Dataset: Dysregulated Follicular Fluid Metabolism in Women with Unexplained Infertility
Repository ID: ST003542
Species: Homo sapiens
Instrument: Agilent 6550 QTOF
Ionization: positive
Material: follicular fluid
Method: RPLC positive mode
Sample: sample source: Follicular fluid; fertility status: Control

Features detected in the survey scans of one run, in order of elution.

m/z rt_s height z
191.9162 1085 3.3e2 -
102.0343 1085 3.3e2 -
370.8786 1087 1.1e3 -
144.9806 1087 9.8e2 -
194.9670 1087 9.2e2 -
334.9457 1087 7.8e2 -
174.0529 1087 6.8e2 -
173.0554 1087 5.5e2 -
189.9436 1087 4.9e2 -
332.9341 1087 3.5e2 -
142.9774 1089 8.3e2 -
248.1101 1089 3.6e2 -
301.1380 1091 3.8e2 -
147.9802 1092 9.2e2 -
255.1022 1092 5.1e2 -
166.0514 1092 4.0e2 -
436.8501 1092 4.0e2 -
179.1402 1092 3.9e2 -
160.9706 1092 3.8e2 -
245.9191 1095 5.8e2 -
279.2286 1095 4.9e2 -
150.0738 1095 4.5e2 -
147.1125 1095 3.8e2 -
102.9682 1095 3.3e2 -
150.0246 1099 6.4e2 -
192.0274 1099 5.7e2 -
216.9397 1099 4.7e2 -
133.0646 1099 4.7e2 -
237.1098 1099 4.7e2 -
115.0842 1099 4.4e2 -
231.0825 1099 4.2e2 -
254.8951 1099 3.3e2 -
127.1214 1102 1.4e3 -
253.0043 1102 6.0e2 -
326.2917 1102 5.1e2 -
393.2870 1102 4.1e2 -
122.0251 1102 3.4e2 -
209.9591 1103 6.9e2 -
195.0923 1103 4.7e2 -
216.0250 1103 4.2e2 -
242.8703 1103 4.1e2 -
288.0519 1103 4.0e2 -
139.0154 1103 4.0e2 -
148.0016 1103 3.5e2 -
365.0467 1103 3.5e2 -
165.0623 1104 5.5e2 -
210.0765 1104 5.5e2 -
240.0819 1104 5.4e2 -
134.0588 1104 5.2e2 -
117.0196 1104 5.2e2 -
164.0680 1104 5.1e2 -
123.0417 1105 6.8e2 -
197.0292 1105 6.0e2 -
175.9945 1105 5.5e2 -
232.0387 1105 5.2e2 -
195.0621 1105 5.0e2 -
171.0605 1105 4.1e2 -
360.1460 1105 3.6e2 -
133.9841 1109 7.5e2 -
195.0850 1109 6.7e2 -
328.0598 1109 5.6e2 -
250.8012 1109 3.9e2 -
137.0246 1111 1.0e3 -
164.0454 1111 7.4e2 -
153.0619 1111 4.9e2 -
147.9461 1111 4.7e2 -
269.9155 1111 3.4e2 -
151.9373 1111 3.3e2 -
135.0425 1112 1.7e3 -
185.0403 1112 7.3e2 -
193.0807 1112 5.7e2 -
132.8999 1112 5.7e2 -
100.0341 1112 5.5e2 -
136.9287 1112 5.3e2 -
116.0107 1112 4.3e2 -
210.1112 1112 4.2e2 -
280.9077 1112 3.8e2 -
193.9311 1112 3.5e2 -
284.2636 1112 3.4e2 -
182.0626 1113 8.2e2 -
239.1022 1113 5.7e2 -
342.1365 1113 5.7e2 -
119.5492 1113 5.3e2 -
175.0014 1113 5.2e2 -
223.0922 1113 3.7e2 -
204.0546 1114 8.0e2 -
126.0637 1114 6.7e2 -
215.0784 1114 5.6e2 -
215.0116 1114 5.4e2 -
146.9776 1114 5.2e2 -
301.9635 1114 4.9e2 -
284.9335 1114 3.4e2 -
165.0509 1115 8.5e2 -
115.0380 1115 6.4e2 -
148.0388 1115 6.3e2 -
326.0447 1115 5.4e2 -
117.9538 1115 4.2e2 -
123.0174 1115 3.5e2 -
147.0434 1116 1.4e3 -
169.0499 1116 8.0e2 -
162.0734 1116 7.0e2 -
125.0690 1116 6.7e2 -
326.9503 1116 6.0e2 -
255.0990 1116 5.4e2 -
265.2500 1116 4.5e2 -
344.9639 1116 4.3e2 -
266.1207 1116 3.9e2 -
330.9224 1116 3.7e2 -
205.0506 1116 3.7e2 -
165.1253 1116 3.4e2 -
146.0582 1120 8.1e2 -
428.9196 1120 6.3e2 -
131.9800 1120 6.3e2 -
231.0822 1120 5.6e2 -
142.9772 1120 5.4e2 -
241.9527 1120 5.4e2 -
255.2287 1120 4.6e2 -
270.9135 1120 4.1e2 -
159.0749 1123 1.1e3 -
182.9966 1123 5.5e2 -
150.9817 1123 4.8e2 -
263.2339 1123 4.2e2 -
125.9647 1123 3.8e2 -
145.1001 1123 3.7e2 -
155.0407 1124 9.5e2 -
419.3111 1124 4.7e2 -
171.9797 1124 4.0e2 -
157.0699 1125 1.5e3 -
120.0800 1125 1.3e3 -
108.0434 1125 1.1e3 -
300.9125 1125 9.7e2 -
173.0565 1125 8.8e2 -
198.0939 1125 8.5e2 -
201.0021 1125 7.9e2 -
252.8995 1125 7.0e2 -
161.0099 1125 6.0e2 -
123.1156 1125 5.0e2 -
158.0724 1125 4.9e2 -
174.1104 1125 4.0e2 -
144.9932 1126 8.2e2 -
161.0581 1126 7.0e2 -
118.0642 1126 5.7e2 -
126.9662 1126 5.0e2 -
184.0613 1126 3.6e2 -
419.1061 1126 3.5e2 -
108.0541 1127 9.5e2 -
114.9462 1127 6.7e2 -
192.9333 1127 6.1e2 -
102.9682 1127 5.6e2 -
233.0764 1127 4.8e2 -
134.0591 1127 4.7e2 -
183.0990 1127 4.5e2 -
301.1389 1127 3.8e2 -
145.0470 1128 1.5e3 -
147.0521 1128 1.1e3 -
192.0141 1128 6.6e2 -
113.0226 1128 6.3e2 -
202.0424 1128 6.0e2 -
254.8960 1128 5.6e2 -
237.0623 1128 4.5e2 -
360.7014 1128 3.9e2 -
190.9694 1128 3.8e2 -
176.0355 1132 1.2e3 -
186.9986 1132 9.0e2 -
167.0318 1132 6.1e2 -
125.0941 1132 5.8e2 -
197.0311 1132 4.7e2 -
122.0422 1132 4.6e2 -
193.9358 1132 4.4e2 -
187.0250 1132 4.4e2 -
138.0237 1132 4.2e2 -
300.8290 1132 4.0e2 -
194.0097 1132 3.6e2 -
135.0424 1134 1.5e3 -
200.9985 1134 8.4e2 -
328.0595 1134 4.2e2 -
309.0300 1134 3.5e2 -
242.9210 1134 3.4e2 -
165.0534 1135 8.1e2 -
181.1199 1135 5.7e2 -
298.0116 1135 5.1e2 -
160.0150 1135 5.0e2 -
148.0019 1135 4.2e2 -
244.9201 1135 4.0e2 -
146.9475 1135 3.7e2 -
304.9069 1135 3.7e2 -
199.0902 1136 5.7e2 -
242.8702 1136 5.2e2 -
141.0886 1136 4.8e2 -
210.0749 1136 4.3e2 -
218.0425 1136 3.9e2 -
192.9381 1137 7.0e2 -
164.0475 1137 5.5e2 -
171.9811 1137 5.1e2 -
157.9706 1137 4.9e2 -
286.9299 1137 4.2e2 -
300.9620 1137 3.7e2 -
247.1364 1137 3.6e2 -
107.5430 1138 9.9e2 -
166.0495 1138 5.0e2 -
230.0880 1138 4.7e2 -
146.0636 1139 6.3e2 -
116.1053 1139 6.3e2 -
352.3359 1139 5.2e2 -
211.0902 1139 4.4e2 -
266.1204 1139 4.0e2 -
144.0412 1142 8.3e2 -
310.9409 1142 4.4e2 -
663.4483 1142 4.2e2 -
301.1388 1142 4.0e2 -
174.0293 1142 3.7e2 -
133.9704 1145 1.0e3 -
120.0882 1145 7.8e2 -
192.0130 1145 6.7e2 -
209.1142 1145 5.1e2 -
134.0253 1145 3.7e2 -
304.9294 1145 3.4e2 -
153.0535 1146 7.8e2 -
249.0542 1146 6.4e2 -
175.9945 1146 6.2e2 -
131.9821 1146 5.0e2 -
245.1034 1146 4.7e2 -
167.1412 1146 4.3e2 -
115.9781 1146 4.2e2 -
119.8931 1146 3.9e2 -
214.9697 1146 3.3e2 -
123.0416 1147 8.1e2 -
134.0591 1147 6.8e2 -
197.0763 1147 4.0e2 -
143.0807 1147 3.8e2 -
269.0027 1148 8.1e2 -
195.0852 1148 7.5e2 -
165.0503 1148 6.5e2 -
142.9592 1148 5.5e2 -
313.2700 1148 5.2e2 -
169.0840 1148 4.6e2 -
141.9809 1149 8.0e2 -
125.0682 1149 4.8e2 -
367.1454 1149 3.4e2 -
150.0535 1150 5.9e2 -
434.8542 1150 4.3e2 -
159.0734 1151 9.7e2 -
182.0777 1151 5.4e2 -
102.0349 1151 5.1e2 -
419.1062 1151 5.0e2 -
236.0630 1151 4.9e2 -
184.8286 1151 3.9e2 -
143.9585 1151 3.9e2 -
252.1067 1154 6.3e2 -
170.0469 1154 5.2e2 -
297.9956 1154 4.3e2 -
160.0940 1154 3.7e2 -
157.0510 1156 1.4e3 -
146.0583 1156 7.6e2 -
201.0012 1156 7.2e2 -
215.0740 1156 6.2e2 -
100.0450 1156 5.6e2 -
171.0594 1156 5.5e2 -
452.8768 1156 4.3e2 -
100.5309 1156 4.2e2 -
137.9622 1156 3.9e2 -
119.9901 1156 3.8e2 -
100.9424 1156 3.7e2 -
258.0412 1158 7.7e2 -
161.0585 1158 6.4e2 -
221.0228 1158 6.1e2 -
207.0780 1158 5.7e2 -
190.0475 1158 4.1e2 -
140.9867 1159 3.4e2 -
142.9786 1161 5.8e2 -
195.0617 1161 4.8e2 -
211.0194 1161 4.8e2 -
140.0340 1161 4.7e2 -
422.3218 1161 4.3e2 -
125.0397 1161 4.3e2 -
167.1411 1161 4.1e2 -
420.6552 1161 3.6e2 -
309.0291 1161 3.5e2 -
278.9736 1161 3.4e2 -
270.0179 1162 5.8e2 -
181.1197 1162 5.7e2 -
200.0899 1162 5.5e2 -
145.0142 1162 5.0e2 -
274.9288 1162 4.1e2 -
237.0351 1162 3.9e2 -
190.9689 1162 3.8e2 -
195.0968 1165 7.1e2 -
157.9726 1165 5.8e2 -
185.0403 1165 5.7e2 -
269.9743 1165 4.6e2 -
101.0586 1165 3.8e2 -
117.9934 1168 6.6e2 -
176.1007 1168 5.4e2 -
164.9193 1168 5.2e2 -
116.1058 1168 4.5e2 -
263.2341 1168 4.5e2 -
193.0804 1168 3.8e2 -
408.1094 1168 3.5e2 -
192.0152 1170 9.1e2 -
169.0494 1170 8.5e2 -
215.0806 1170 6.5e2 -
198.0020 1170 6.4e2 -
167.0319 1170 5.0e2 -
178.9923 1170 3.8e2 -
129.0666 1170 3.7e2 -
232.0374 1171 5.7e2 -
129.9564 1171 4.7e2 -
115.0845 1171 4.7e2 -
148.0580 1171 4.5e2 -
163.1108 1171 4.1e2 -
169.1200 1171 3.7e2 -
125.0944 1172 7.6e2 -
120.0885 1172 6.9e2 -
183.0990 1172 6.9e2 -
207.1349 1172 4.8e2 -
230.0869 1172 4.5e2 -
234.1128 1172 4.4e2 -
361.9747 1172 4.3e2 -
223.1293 1172 4.2e2 -
193.0466 1172 4.0e2 -
139.9613 1172 3.6e2 -
108.0516 1173 1.0e3 -
146.0631 1173 6.2e2 -
112.0821 1173 5.4e2 -
166.0493 1173 5.3e2 -
245.1000 1173 3.8e2 -
207.0784 1173 3.7e2 -
301.1372 1173 3.7e2 -
240.0494 1173 3.6e2 -
360.7010 1173 3.5e2 -
191.0777 1173 3.4e2 -
418.6589 1173 3.4e2 -
145.1006 1174 4.3e2 -
271.0563 1174 3.9e2 -
149.0678 1177 1.1e3 -
197.0299 1177 5.7e2 -
160.0952 1177 5.6e2 -
105.9522 1177 4.3e2 -
160.0159 1177 4.2e2 -
355.2799 1177 4.0e2 -
214.9692 1177 3.6e2 -
179.1405 1179 4.2e2 -
150.0731 1179 4.0e2 -
133.9704 1180 7.1e2 -
231.0498 1180 5.9e2 -
165.0635 1180 5.2e2 -
170.0477 1180 4.6e2 -
231.0844 1180 4.4e2 -
362.1774 1180 3.6e2 -
240.0837 1180 3.6e2 -
328.0602 1181 6.1e2 -
174.1103 1181 5.2e2 -
255.1007 1181 4.9e2 -
302.8247 1181 4.6e2 -
189.9436 1181 3.8e2 -
199.0927 1181 3.7e2 -
100.0366 1182 8.0e2 -
144.9805 1182 7.5e2 -
146.9761 1182 6.3e2 -
211.0725 1182 5.4e2 -
298.0076 1182 5.0e2 -
174.0309 1182 3.7e2 -
482.6338 1182 3.6e2 -
151.0484 1183 5.2e2 -
158.0739 1183 5.1e2 -
237.1458 1183 5.0e2 -
241.0129 1183 4.9e2 -
244.8673 1183 4.5e2 -
205.0820 1183 3.8e2 -
192.9302 1184 7.7e2 -
153.0599 1184 6.9e2 -
118.0634 1184 5.7e2 -
131.9785 1184 5.6e2 -
129.1000 1184 4.9e2 -
145.0138 1184 4.5e2 -
196.0731 1184 4.1e2 -
161.0939 1184 3.8e2 -
133.9725 1185 9.0e2 -
231.0524 1185 6.8e2 -
201.0007 1187 6.3e2 -
245.1068 1187 4.9e2 -
150.9811 1187 4.7e2 -
284.2631 1187 4.7e2 -
256.9696 1187 4.6e2 -
237.0594 1187 4.5e2 -
182.9604 1187 4.2e2 -
209.1512 1187 3.5e2 -
205.0488 1190 6.5e2 -
138.9614 1190 5.4e2 -
232.0387 1190 5.2e2 -
362.6963 1190 4.8e2 -
344.9646 1190 4.8e2 -
193.9323 1190 4.2e2 -
267.0747 1191 4.9e2 -
199.0922 1191 4.6e2 -
136.9290 1191 4.4e2 -
150.0567 1191 4.2e2 -
198.1197 1191 3.4e2 -
108.0442 1192 8.7e2 -
151.0367 1192 5.5e2 -
